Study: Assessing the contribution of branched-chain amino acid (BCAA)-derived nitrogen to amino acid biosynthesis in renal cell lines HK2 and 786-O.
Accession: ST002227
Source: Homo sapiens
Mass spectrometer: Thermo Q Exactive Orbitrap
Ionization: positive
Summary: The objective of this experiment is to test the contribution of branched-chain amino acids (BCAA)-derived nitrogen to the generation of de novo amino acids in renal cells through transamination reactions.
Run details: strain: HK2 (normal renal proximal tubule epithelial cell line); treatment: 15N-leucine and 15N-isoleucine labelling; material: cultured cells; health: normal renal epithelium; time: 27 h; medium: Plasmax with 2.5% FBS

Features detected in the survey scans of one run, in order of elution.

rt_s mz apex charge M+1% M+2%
12 98.984 6.0e5 - - -
35 199.179 1.0e5 - - -
39 121.966 1.6e5 - - -
44 98.984 5.9e5 - - -
54 139.050 9.3e4 - - -
72 98.984 5.7e5 - - -
78 188.957 1.2e5 - - -
79 250.050 7.3e5 - - -
79 216.066 7.0e5 - - -
79 275.103 1.7e5 - - -
79 232.040 1.1e5 - - -
79 315.157 1.0e5 - - -
81 193.094 3.0e5 - - -
81 306.180 1.6e5 - - -
81 311.257 1.4e5 - - -
81 212.103 1.3e5 - - -
81 212.127 9.8e4 - - -
82 339.288 1.1e6 1 25 -
82 385.272 4.2e5 - - -
82 475.295 3.9e5 - - -
82 603.532 3.4e5 1 51 -
82 627.532 3.0e5 - - -
82 577.517 2.1e5 - - -
82 228.122 1.4e5 - - -
82 383.216 1.3e5 - - -
83 625.517 2.8e5 1 55 -
83 575.501 2.1e5 - - -
84 722.510 9.5e5 1 42 -
84 680.477 9.3e5 1 34 -
84 391.262 7.0e5 - - -
84 684.200 6.0e5 1 68 -
84 663.451 4.6e5 - - -
84 664.453 3.5e5 - - -
84 700.525 3.5e5 - - -
84 738.502 3.2e5 - - -
84 612.159 2.8e5 - - -
84 429.371 2.7e5 - - -
84 706.450 2.7e5 - - -
84 734.493 2.6e5 1 41 -
84 700.481 2.6e5 - - -
